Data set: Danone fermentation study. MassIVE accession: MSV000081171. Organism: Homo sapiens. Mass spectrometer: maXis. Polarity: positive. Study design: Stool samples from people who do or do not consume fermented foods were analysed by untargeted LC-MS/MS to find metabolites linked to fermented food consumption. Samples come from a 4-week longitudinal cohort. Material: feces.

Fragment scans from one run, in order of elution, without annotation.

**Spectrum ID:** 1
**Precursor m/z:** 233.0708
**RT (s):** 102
peak_mz, INTENSITY
77.037, 365
105.029, 729
113.067, 650
117.001, 349
133.067, 254
149.011, 317
160.985, 412
169.034, 507
178.996, 491
197.000, 555
209.066, 444
214.114, 412
215.023, 999
216.017, 301
221.074, 539
222.002, 269
228.960, 587
230.227, 476
//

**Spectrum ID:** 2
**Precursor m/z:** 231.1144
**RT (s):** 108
peak_mz, INTENSITY
105.032, 948
106.038, 203
127.974, 237
132.108, 288
143.073, 296
147.034, 186
154.070, 178
158.098, 999
159.079, 186
172.962, 288
178.997, 186
187.112, 220
193.134, 220
204.012, 220
205.962, 203
209.058, 229
212.167, 195
214.090, 178
//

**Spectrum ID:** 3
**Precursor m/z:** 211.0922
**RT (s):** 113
peak_mz, INTENSITY
84.961, 65
99.019, 58
105.033, 268
106.037, 51
140.963, 53
146.904, 51
148.120, 41
149.061, 999
150.013, 82
150.062, 72
151.046, 87
153.054, 58
163.034, 48
177.115, 51
181.082, 55
183.069, 63
184.075, 89
196.099, 55
//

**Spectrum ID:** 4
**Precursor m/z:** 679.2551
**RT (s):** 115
peak_mz, INTENSITY
294.793, 25
337.105, 561
337.222, 24
338.111, 107
351.060, 22
363.178, 29
365.136, 999
366.141, 254
369.179, 35
387.467, 24
388.002, 26
399.978, 27
401.958, 24
435.106, 27
461.530, 26
507.548, 24
544.967, 24
659.341, 27
//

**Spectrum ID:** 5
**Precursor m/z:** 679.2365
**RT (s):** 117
peak_mz, INTENSITY
208.130, 36
249.008, 37
285.068, 41
337.025, 51
337.104, 539
338.113, 163
348.131, 48
360.062, 34
365.138, 999
366.142, 332
367.134, 65
367.169, 35
405.013, 39
459.030, 37
469.540, 53
501.671, 36
513.077, 39
581.216, 39
//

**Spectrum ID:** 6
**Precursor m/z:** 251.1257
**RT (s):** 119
peak_mz, INTENSITY
109.099, 64
116.108, 67
117.997, 53
121.066, 72
124.089, 56
149.056, 67
161.970, 64
167.047, 85
178.999, 56
184.907, 59
199.006, 80
201.045, 56
206.115, 110
207.062, 72
209.945, 59
220.993, 61
244.920, 93
251.127, 999
//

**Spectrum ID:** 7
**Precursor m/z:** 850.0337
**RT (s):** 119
peak_mz, INTENSITY
187.948, 100
197.099, 97
254.964, 76
283.114, 79
452.007, 82
479.076, 82
537.304, 129
538.939, 76
543.958, 158
574.382, 94
607.694, 82
609.340, 94
655.977, 111
662.961, 126
746.439, 88
807.997, 999
808.972, 146
809.009, 173
//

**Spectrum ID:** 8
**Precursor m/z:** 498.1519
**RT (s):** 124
peak_mz, INTENSITY
97.025, 74
133.048, 74
153.057, 200
169.050, 88
184.072, 96
185.082, 999
186.083, 137
197.079, 103
223.056, 105
227.093, 147
281.108, 100
314.064, 74
317.082, 196
347.133, 128
371.119, 72
423.071, 69
455.704, 83
498.150, 567
//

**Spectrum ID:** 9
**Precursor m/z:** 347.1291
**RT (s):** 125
peak_mz, INTENSITY
125.048, 108
125.065, 246
137.021, 111
153.052, 257
154.061, 125
163.060, 153
178.027, 128
185.053, 97
185.082, 999
209.083, 104
211.082, 229
215.103, 97
270.981, 111
275.065, 104
293.128, 135
302.994, 108
311.127, 191
327.039, 114
//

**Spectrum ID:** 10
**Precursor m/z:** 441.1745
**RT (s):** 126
peak_mz, INTENSITY
119.069, 97
143.039, 77
154.938, 77
182.058, 136
212.984, 72
215.020, 130
233.073, 72
234.081, 83
243.101, 105
270.216, 72
281.016, 86
329.034, 86
334.099, 75
363.109, 80
399.202, 91
421.168, 72
426.139, 72
441.173, 999
//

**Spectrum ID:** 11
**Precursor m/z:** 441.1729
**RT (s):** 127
peak_mz, INTENSITY
149.060, 127
153.086, 67
179.002, 184
197.012, 100
205.146, 77
215.063, 67
233.027, 67
253.016, 67
255.150, 94
259.057, 87
264.061, 107
299.040, 120
315.129, 124
351.090, 80
355.081, 94
390.155, 87
425.166, 84
441.173, 999
//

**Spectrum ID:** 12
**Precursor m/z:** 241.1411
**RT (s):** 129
peak_mz, INTENSITY
109.098, 92
154.947, 59
159.062, 57
163.114, 50
165.091, 149
183.071, 76
191.022, 135
191.073, 83
197.009, 59
197.041, 52
199.025, 52
205.047, 76
210.068, 83
221.145, 52
223.103, 73
235.937, 62
239.031, 54
241.143, 999
//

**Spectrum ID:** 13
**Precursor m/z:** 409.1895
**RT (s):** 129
peak_mz, INTENSITY
108.995, 214
136.053, 223
149.053, 348
181.049, 348
260.151, 544
284.934, 241
291.203, 214
296.024, 312
310.113, 268
340.197, 285
356.124, 268
361.137, 259
368.068, 214
390.947, 214
391.194, 999
398.851, 303
406.848, 294
407.028, 250
//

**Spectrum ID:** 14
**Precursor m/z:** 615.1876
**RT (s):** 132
peak_mz, INTENSITY
226.029, 28
243.055, 27
261.070, 21
289.133, 22
301.074, 108
302.082, 34
315.265, 25
337.045, 21
337.106, 999
338.107, 205
425.224, 31
480.184, 23
//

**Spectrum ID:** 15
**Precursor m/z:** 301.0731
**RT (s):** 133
peak_mz, INTENSITY
98.026, 98
109.103, 81
122.057, 52
127.113, 60
139.046, 67
145.017, 86
160.984, 64
185.096, 88
185.131, 55
217.077, 81
226.006, 67
231.061, 55
240.050, 69
243.031, 79
243.055, 62
293.105, 55
299.104, 62
301.071, 999
//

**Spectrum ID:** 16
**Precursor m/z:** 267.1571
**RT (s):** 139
peak_mz, INTENSITY
86.094, 74
135.045, 71
152.987, 51
173.102, 53
185.103, 61
206.112, 63
209.120, 114
222.034, 79
233.154, 66
238.934, 109
243.055, 71
248.129, 81
249.108, 71
249.256, 68
250.094, 81
257.104, 66
258.950, 53
267.157, 999
//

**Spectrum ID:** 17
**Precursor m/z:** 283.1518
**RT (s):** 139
peak_mz, INTENSITY
99.046, 44
117.002, 47
149.137, 49
165.079, 43
171.116, 40
195.098, 38
199.062, 50
232.061, 38
237.073, 39
240.065, 43
242.009, 46
258.923, 61
262.097, 40
265.110, 47
265.146, 170
266.151, 40
281.139, 42
283.152, 999
//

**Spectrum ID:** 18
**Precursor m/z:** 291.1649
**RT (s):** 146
peak_mz, INTENSITY
98.061, 44
114.106, 60
131.127, 74
157.106, 87
163.179, 33
181.060, 32
207.083, 46
212.103, 45
222.067, 29
224.087, 30
224.930, 27
235.077, 52
241.036, 35
250.066, 44
263.066, 27
278.055, 126
279.066, 30
291.162, 999
//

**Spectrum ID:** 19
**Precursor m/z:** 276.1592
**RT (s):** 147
peak_mz, INTENSITY
97.079, 37
98.058, 40
114.105, 38
115.088, 38
131.128, 76
140.085, 39
157.111, 113
171.052, 52
179.086, 57
218.071, 40
219.079, 39
235.081, 37
237.095, 44
247.079, 70
248.088, 49
263.066, 122
265.086, 134
276.159, 999
//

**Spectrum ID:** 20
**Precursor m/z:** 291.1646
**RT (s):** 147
peak_mz, INTENSITY
98.057, 44
114.103, 90
118.080, 34
120.060, 34
131.128, 147
142.087, 34
144.087, 38
207.083, 38
211.081, 37
212.102, 41
223.077, 44
235.077, 43
249.087, 47
263.069, 50
278.059, 158
280.109, 35
280.205, 41
291.165, 999
//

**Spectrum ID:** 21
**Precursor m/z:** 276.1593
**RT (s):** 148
peak_mz, INTENSITY
98.060, 93
114.103, 169
131.127, 132
157.109, 97
165.977, 95
190.070, 58
193.071, 78
194.073, 64
195.072, 64
211.081, 76
211.107, 93
218.079, 60
219.085, 101
235.084, 58
245.984, 74
263.068, 189
265.086, 146
276.159, 999
//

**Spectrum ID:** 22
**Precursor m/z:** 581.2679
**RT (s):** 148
peak_mz, INTENSITY
187.995, 64
231.051, 68
235.977, 64
239.123, 118
250.068, 66
265.143, 191
267.124, 75
267.160, 622
268.160, 75
337.107, 999
338.111, 322
357.094, 70
365.136, 247
397.194, 64
411.124, 68
411.958, 89
424.297, 75
543.374, 84
//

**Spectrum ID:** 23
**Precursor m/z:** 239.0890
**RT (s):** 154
peak_mz, INTENSITY
95.085, 46
100.885, 62
109.069, 43
133.098, 34
136.938, 29
159.084, 43
161.034, 38
163.043, 41
163.072, 136
175.111, 33
180.071, 48
181.051, 33
181.126, 36
194.114, 33
200.942, 55
221.118, 43
235.086, 27
239.090, 999
//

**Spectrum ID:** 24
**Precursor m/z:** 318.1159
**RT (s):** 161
peak_mz, INTENSITY
90.058, 87
113.060, 76
149.060, 999
150.064, 634
151.062, 76
173.089, 76
177.101, 80
181.047, 78
223.072, 94
243.097, 94
245.089, 122
265.147, 83
271.080, 96
285.098, 106
287.108, 175
296.027, 78
300.108, 96
318.112, 321
//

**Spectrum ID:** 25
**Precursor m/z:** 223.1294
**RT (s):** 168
peak_mz, INTENSITY
93.071, 87
100.982, 72
105.030, 81
105.070, 121
109.103, 78
117.070, 91
119.084, 112
133.099, 78
142.066, 136
163.038, 94
174.106, 57
178.082, 69
178.128, 57
179.002, 75
197.043, 57
205.127, 57
214.154, 115
223.128, 999
//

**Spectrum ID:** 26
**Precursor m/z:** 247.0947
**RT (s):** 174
peak_mz, INTENSITY
105.027, 61
110.030, 91
119.045, 74
153.111, 121
184.052, 185
192.108, 71
192.145, 67
193.041, 87
200.082, 71
211.114, 94
211.138, 101
215.022, 74
217.085, 77
221.145, 57
223.069, 84
231.061, 74
247.097, 999
//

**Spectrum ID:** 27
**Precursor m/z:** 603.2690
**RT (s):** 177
peak_mz, INTENSITY
209.050, 30
227.060, 143
245.069, 300
246.074, 34
263.080, 362
281.092, 32
415.164, 999
416.170, 203
417.169, 40
433.176, 37
//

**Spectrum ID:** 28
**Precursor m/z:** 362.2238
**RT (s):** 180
peak_mz, INTENSITY
89.060, 873
102.067, 215
105.034, 316
107.048, 156
111.069, 256
131.070, 123
133.086, 832
134.091, 149
146.065, 141
146.088, 156
155.095, 230
163.077, 999
164.079, 368
175.152, 130
177.113, 527
268.100, 175
276.102, 167
325.199, 145
//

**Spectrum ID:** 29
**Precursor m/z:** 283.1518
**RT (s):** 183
peak_mz, INTENSITY
83.050, 58
107.044, 56
123.042, 111
137.060, 54
149.056, 54
151.068, 94
187.011, 67
187.112, 60
196.004, 56
197.019, 56
247.058, 69
251.170, 56
253.135, 60
258.896, 69
265.229, 63
270.902, 67
277.051, 58
283.151, 999
//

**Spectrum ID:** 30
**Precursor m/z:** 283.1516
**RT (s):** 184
peak_mz, INTENSITY
93.070, 61
108.051, 80
125.099, 85
133.065, 67
141.100, 107
143.087, 80
147.080, 59
152.060, 59
172.983, 72
177.054, 64
215.030, 61
217.023, 67
229.150, 101
266.142, 61
272.106, 61
276.133, 69
281.184, 88
283.148, 999
//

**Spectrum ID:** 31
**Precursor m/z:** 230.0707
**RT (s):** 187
peak_mz, INTENSITY
77.038, 47
105.033, 626
106.036, 47
145.018, 28
149.060, 147
150.063, 128
160.991, 86
163.028, 67
179.003, 188
181.039, 67
197.012, 217
198.016, 24
207.059, 37
212.099, 52
215.023, 312
216.026, 43
225.067, 49
230.071, 999
//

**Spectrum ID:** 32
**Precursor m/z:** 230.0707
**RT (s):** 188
peak_mz, INTENSITY
77.038, 29
105.034, 505
106.036, 82
145.017, 23
149.060, 144
150.064, 119
160.991, 54
163.028, 65
179.002, 138
181.038, 65
197.013, 233
198.015, 30
207.054, 60
212.105, 30
215.023, 255
216.025, 54
225.065, 84
230.070, 999
//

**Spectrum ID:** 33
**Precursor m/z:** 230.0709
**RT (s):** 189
peak_mz, INTENSITY
105.034, 553
106.037, 62
145.019, 19
149.060, 157
150.062, 105
151.067, 31
160.991, 52
163.032, 45
179.003, 81
181.038, 63
197.012, 210
207.053, 50
212.098, 38
213.098, 23
215.023, 304
216.023, 21
225.064, 55
230.070, 999
//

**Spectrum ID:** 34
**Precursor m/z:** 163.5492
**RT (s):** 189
peak_mz, INTENSITY
77.038, 66
100.992, 139
101.095, 90
105.033, 999
116.983, 80
137.018, 76
145.019, 116
//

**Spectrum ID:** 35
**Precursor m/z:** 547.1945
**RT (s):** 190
peak_mz, INTENSITY
181.048, 40
233.080, 169
337.105, 999
337.207, 22
338.109, 193
339.109, 37
//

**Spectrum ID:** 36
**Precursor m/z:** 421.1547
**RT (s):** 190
peak_mz, INTENSITY
105.039, 140
149.058, 548
191.059, 87
199.004, 79
206.041, 84
211.065, 235
211.097, 543
217.081, 89
227.140, 79
229.071, 194
230.077, 148
233.077, 252
234.091, 110
247.085, 999
248.091, 204
350.034, 92
367.213, 79
421.151, 856
//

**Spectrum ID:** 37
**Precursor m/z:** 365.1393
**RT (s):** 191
peak_mz, INTENSITY
95.084, 19
105.034, 34
109.106, 26
129.061, 24
180.103, 47
211.068, 22
217.259, 21
228.094, 21
234.103, 19
239.152, 19
247.008, 21
262.058, 19
282.084, 34
298.226, 20
323.073, 22
338.023, 20
346.167, 23
365.136, 999
//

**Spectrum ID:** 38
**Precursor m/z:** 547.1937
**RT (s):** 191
peak_mz, INTENSITY
181.049, 28
233.079, 179
337.105, 999
338.109, 191
339.110, 41
//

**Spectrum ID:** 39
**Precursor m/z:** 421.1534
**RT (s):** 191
peak_mz, INTENSITY
100.994, 100
106.038, 112
117.088, 109
149.060, 825
193.121, 143
200.071, 115
209.050, 103
211.101, 249
215.026, 146
229.074, 843
233.089, 205
235.091, 96
247.086, 600
281.995, 112
319.079, 103
326.063, 115
357.983, 121
421.154, 999
//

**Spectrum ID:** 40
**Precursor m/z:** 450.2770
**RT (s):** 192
peak_mz, INTENSITY
80.055, 406
89.058, 999
102.068, 269
111.074, 232
124.081, 266
133.088, 982
149.061, 188
155.100, 453
168.115, 164
177.095, 150
177.113, 586
199.125, 303
221.140, 379
248.089, 133
348.118, 188
361.167, 153
430.170, 160
448.121, 136
//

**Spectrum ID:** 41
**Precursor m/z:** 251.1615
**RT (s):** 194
peak_mz, INTENSITY
83.046, 48
95.051, 63
119.000, 53
139.035, 53
156.982, 53
160.994, 48
164.117, 53
176.141, 75
183.950, 63
185.072, 67
207.140, 67
208.938, 65
213.061, 55
233.153, 82
236.165, 63
247.087, 104
248.005, 48
251.159, 999
//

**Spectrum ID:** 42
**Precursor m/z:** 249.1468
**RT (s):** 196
peak_mz, INTENSITY
125.098, 46
127.077, 44
153.129, 40
159.051, 50
166.130, 50
166.990, 61
189.137, 46
219.077, 50
232.098, 44
235.053, 46
238.067, 59
249.145, 999
//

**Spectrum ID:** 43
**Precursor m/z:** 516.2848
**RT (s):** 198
peak_mz, INTENSITY
89.058, 101
133.086, 46
144.076, 128
210.117, 64
221.139, 53
227.124, 46
232.133, 132
233.072, 51
254.130, 86
276.150, 39
409.180, 38
434.365, 48
505.792, 39
513.274, 94
513.776, 68
514.275, 50
514.311, 59
516.284, 999
//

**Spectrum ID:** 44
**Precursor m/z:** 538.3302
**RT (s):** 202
peak_mz, INTENSITY
80.054, 205
89.059, 799
102.070, 126
124.083, 203
133.085, 999
134.088, 102
155.100, 320
164.105, 93
168.109, 93
175.099, 123
177.111, 754
199.124, 307
221.143, 353
233.079, 203
243.150, 150
337.101, 176
498.512, 95
507.489, 218
//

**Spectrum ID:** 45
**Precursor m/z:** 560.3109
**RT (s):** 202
peak_mz, INTENSITY
133.086, 197
166.085, 68
177.115, 56
221.143, 53
312.053, 43
324.071, 44
337.113, 191
337.180, 42
371.155, 52
549.315, 73
549.831, 76
557.240, 44
557.298, 80
557.801, 92
557.838, 46
558.301, 66
558.339, 79
560.310, 999
//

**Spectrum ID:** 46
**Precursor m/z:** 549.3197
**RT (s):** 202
peak_mz, INTENSITY
87.044, 35
89.058, 107
124.081, 37
133.086, 178
144.077, 27
166.090, 25
177.114, 57
188.103, 45
221.141, 47
232.132, 63
233.079, 80
233.111, 36
243.156, 26
254.142, 25
337.105, 999
338.108, 99
526.998, 40
549.321, 41
//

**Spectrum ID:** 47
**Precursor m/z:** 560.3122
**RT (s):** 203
peak_mz, INTENSITY
89.060, 117
133.089, 141
144.078, 66
166.093, 38
177.111, 77
188.107, 98
210.117, 45
215.032, 35
262.127, 37
288.136, 40
337.105, 168
417.195, 41
549.324, 169
549.818, 113
557.295, 50
557.839, 167
558.326, 53
560.311, 999
//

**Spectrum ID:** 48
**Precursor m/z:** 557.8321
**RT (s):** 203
peak_mz, INTENSITY
89.061, 618
133.085, 556
164.073, 340
177.109, 340
177.130, 391
207.055, 433
208.027, 340
210.115, 330
221.143, 525
235.074, 536
289.171, 443
314.907, 484
361.051, 360
417.182, 412
508.674, 422
508.937, 391
549.319, 649
557.837, 999
//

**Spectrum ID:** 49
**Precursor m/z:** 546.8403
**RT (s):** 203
peak_mz, INTENSITY
89.060, 103
133.087, 65
177.111, 37
188.108, 84
221.147, 31
233.078, 116
233.115, 69
234.072, 35
276.096, 29
330.114, 38
337.039, 59
337.107, 999
338.106, 209
339.111, 45
356.087, 30
360.983, 31
406.054, 32
545.291, 29
//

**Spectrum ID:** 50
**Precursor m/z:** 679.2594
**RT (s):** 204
peak_mz, INTENSITY
151.026, 25
225.094, 25
301.177, 24
306.839, 25
321.279, 24
337.105, 409
338.107, 72
354.218, 24
365.136, 999
366.045, 24
366.138, 181
367.141, 48
439.173, 33
446.104, 28
457.138, 23
593.119, 26
644.328, 29
675.860, 25
//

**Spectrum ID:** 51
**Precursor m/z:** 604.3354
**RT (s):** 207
peak_mz, INTENSITY
89.059, 57
166.092, 61
178.984, 59
276.159, 60
289.110, 265
337.106, 109
344.096, 52
347.118, 52
365.141, 76
366.140, 64
381.017, 51
409.055, 78
483.219, 52
502.312, 57
593.842, 93
601.845, 205
602.361, 155
604.337, 999
//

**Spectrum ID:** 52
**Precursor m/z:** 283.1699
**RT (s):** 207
peak_mz, INTENSITY
105.036, 132
107.050, 999
108.051, 92
133.064, 108
135.083, 70
138.070, 74
147.080, 146
149.065, 123
149.105, 81
154.941, 74
171.122, 72
189.130, 498
191.061, 94
197.012, 112
258.917, 83
263.095, 85
267.057, 108
283.174, 719
//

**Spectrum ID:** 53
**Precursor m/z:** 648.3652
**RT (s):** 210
peak_mz, INTENSITY
149.057, 40
166.100, 24
335.181, 30
337.000, 27
337.106, 999
338.109, 130
637.876, 30
645.358, 24
645.896, 43
646.392, 20
648.366, 275
//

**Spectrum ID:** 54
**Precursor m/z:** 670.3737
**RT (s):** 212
peak_mz, INTENSITY
149.064, 94
166.091, 73
254.150, 67
267.161, 112
303.131, 71
337.106, 106
343.142, 69
353.192, 67
373.029, 77
428.195, 67
442.213, 75
659.375, 75
659.898, 88
667.358, 96
667.870, 243
667.908, 292
668.399, 410
670.372, 999
//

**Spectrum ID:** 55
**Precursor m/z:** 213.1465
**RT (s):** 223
peak_mz, INTENSITY
84.962, 114
97.053, 59
105.033, 121
116.005, 47
136.108, 63
136.929, 42
141.090, 61
149.060, 144
149.940, 53
150.062, 239
177.153, 44
181.087, 61
182.175, 57
190.963, 49
197.011, 70
201.094, 102
210.100, 55
213.146, 999
//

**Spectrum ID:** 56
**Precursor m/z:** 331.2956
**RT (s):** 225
peak_mz, INTENSITY
99.046, 37
105.032, 40
120.102, 29
149.060, 875
155.144, 37
166.050, 22
199.871, 22
212.150, 27
212.202, 999
213.175, 35
213.205, 198
214.034, 21
287.082, 23
295.187, 35
297.199, 22
301.202, 23
331.295, 467
//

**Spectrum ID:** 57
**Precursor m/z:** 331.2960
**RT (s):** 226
peak_mz, INTENSITY
105.036, 32
129.095, 25
149.014, 31
149.060, 999
149.100, 22
150.062, 140
155.140, 37
165.079, 26
189.130, 25
193.060, 24
202.138, 25
211.079, 28
212.202, 613
213.207, 122
233.202, 31
247.012, 22
248.127, 25
331.296, 371
//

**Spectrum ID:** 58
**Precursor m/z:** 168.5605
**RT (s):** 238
peak_mz, INTENSITY
77.037, 47
81.061, 52
95.048, 47
105.032, 999
112.989, 35
115.012, 80
117.088, 43
133.013, 41
139.112, 62
148.045, 54
148.985, 56
153.095, 51
157.051, 155
163.029, 62
163.988, 62
166.057, 563
//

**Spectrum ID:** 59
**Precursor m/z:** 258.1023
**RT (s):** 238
peak_mz, INTENSITY
105.034, 154
106.036, 39
117.091, 64
118.094, 42
145.069, 37
154.077, 35
160.992, 76
163.075, 111
164.078, 165
179.004, 209
197.013, 327
197.085, 260
206.087, 123
209.066, 61
215.023, 399
216.029, 41
240.131, 63
258.102, 999
//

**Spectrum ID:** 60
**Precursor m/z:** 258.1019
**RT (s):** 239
peak_mz, INTENSITY
105.035, 233
106.036, 91
117.090, 124
160.993, 91
163.076, 354
164.079, 169
173.051, 94
179.002, 336
191.059, 114
197.012, 194
197.083, 289
206.087, 74
209.066, 138
215.024, 343
239.125, 104
240.127, 78
255.048, 76
258.102, 999
//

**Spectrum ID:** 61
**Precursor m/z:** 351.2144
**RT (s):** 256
peak_mz, INTENSITY
99.078, 44
99.988, 44
109.104, 34
197.016, 43
237.066, 36
241.162, 43
248.106, 39
250.271, 34
256.925, 37
287.039, 40
329.221, 48
333.172, 52
333.201, 40
335.280, 33
349.167, 36
349.192, 33
349.680, 43
351.213, 999
//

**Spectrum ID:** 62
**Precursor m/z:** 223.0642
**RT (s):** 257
peak_mz, INTENSITY
97.966, 138
118.924, 150
121.107, 150
125.097, 215
129.994, 161
133.014, 245
158.995, 174
163.148, 168
181.030, 174
185.147, 185
187.064, 209
190.998, 257
204.046, 180
209.004, 329
209.022, 347
214.978, 180
218.957, 191
223.061, 999
//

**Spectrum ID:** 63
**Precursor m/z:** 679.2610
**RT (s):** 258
peak_mz, INTENSITY
143.067, 40
155.093, 40
197.014, 42
235.068, 44
286.103, 42
315.035, 40
335.191, 44
337.108, 717
338.111, 40
353.214, 46
363.218, 48
365.135, 999
366.139, 320
367.136, 101
368.120, 43
422.173, 43
442.116, 40
671.839, 44
//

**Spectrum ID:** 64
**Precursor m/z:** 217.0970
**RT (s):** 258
peak_mz, INTENSITY
105.035, 999
132.957, 308
133.922, 338
135.041, 485
145.105, 264
150.986, 544
161.093, 485
163.032, 294
179.005, 955
183.997, 352
186.044, 690
194.093, 602
195.019, 441
199.172, 382
202.010, 470
204.091, 470
215.017, 617
215.090, 367
//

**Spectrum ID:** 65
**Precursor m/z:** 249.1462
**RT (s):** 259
peak_mz, INTENSITY
105.033, 68
109.097, 95
121.101, 157
134.054, 145
145.105, 65
163.115, 86
174.071, 104
179.001, 50
182.989, 71
193.014, 56
207.099, 59
212.946, 95
213.046, 65
215.013, 104
231.061, 184
247.132, 68
249.146, 999
//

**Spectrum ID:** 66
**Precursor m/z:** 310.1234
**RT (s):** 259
peak_mz, INTENSITY
100.023, 309
116.016, 145
118.032, 348
125.098, 71
139.055, 87
141.128, 69
166.957, 999
167.962, 85
168.953, 130
173.119, 77
184.964, 322
198.002, 112
223.019, 195
224.028, 75
254.063, 118
262.110, 77
293.214, 122
310.121, 153
//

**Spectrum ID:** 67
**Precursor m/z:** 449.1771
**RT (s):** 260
peak_mz, INTENSITY
111.050, 75
121.102, 126
141.091, 88
245.135, 84
249.111, 72
263.075, 75
283.176, 128
333.055, 84
351.205, 95
356.274, 75
365.102, 86
405.671, 75
415.310, 75
418.994, 72
428.322, 75
434.089, 75
447.313, 114
449.180, 999
//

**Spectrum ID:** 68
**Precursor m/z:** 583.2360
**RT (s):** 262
peak_mz, INTENSITY
144.093, 74
171.122, 72
201.130, 67
261.147, 105
261.187, 69
264.217, 76
285.055, 92
337.104, 175
378.102, 87
430.247, 72
463.192, 146
464.213, 83
523.213, 354
580.340, 74
580.875, 81
581.277, 99
581.459, 78
583.240, 999
//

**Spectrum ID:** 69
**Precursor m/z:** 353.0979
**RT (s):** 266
peak_mz, INTENSITY
75.045, 15
105.033, 19
121.028, 13
149.132, 13
160.126, 13
164.918, 12
191.066, 18
207.136, 29
215.023, 19
215.191, 14
231.080, 17
247.205, 14
303.141, 14
321.904, 19
337.260, 13
340.046, 14
351.210, 111
353.099, 999
//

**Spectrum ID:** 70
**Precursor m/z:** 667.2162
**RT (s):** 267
peak_mz, INTENSITY
337.105, 498
338.112, 91
353.101, 999
354.104, 232
355.105, 26
//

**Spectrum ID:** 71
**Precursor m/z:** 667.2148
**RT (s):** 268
peak_mz, INTENSITY
337.105, 519
338.108, 111
353.100, 999
354.104, 165
355.105, 37
//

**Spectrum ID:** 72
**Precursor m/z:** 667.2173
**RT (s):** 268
peak_mz, INTENSITY
185.138, 34
261.107, 21
281.140, 34
283.867, 21
333.137, 23
337.105, 437
338.071, 27
338.112, 99
351.142, 24
353.101, 999
354.101, 188
357.034, 22
362.014, 31
399.078, 22
422.236, 23
432.001, 23
528.582, 25
665.379, 24
//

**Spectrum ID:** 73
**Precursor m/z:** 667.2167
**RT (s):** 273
peak_mz, INTENSITY
141.953, 23
213.879, 25
245.134, 24
261.111, 27
273.128, 35
333.175, 22
335.179, 33
335.219, 106
337.105, 970
338.109, 217
353.100, 999
354.102, 135
355.119, 36
489.203, 30
502.260, 23
549.223, 45
609.265, 36
610.265, 22
//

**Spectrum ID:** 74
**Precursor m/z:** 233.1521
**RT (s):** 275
peak_mz, INTENSITY
105.033, 129
137.024, 45
143.070, 47
160.986, 39
178.994, 45
190.969, 47
201.014, 55
202.045, 68
205.052, 59
209.073, 184
210.184, 61
210.934, 53
212.004, 41
215.028, 57
217.081, 63
218.078, 43
223.018, 70
233.152, 999
//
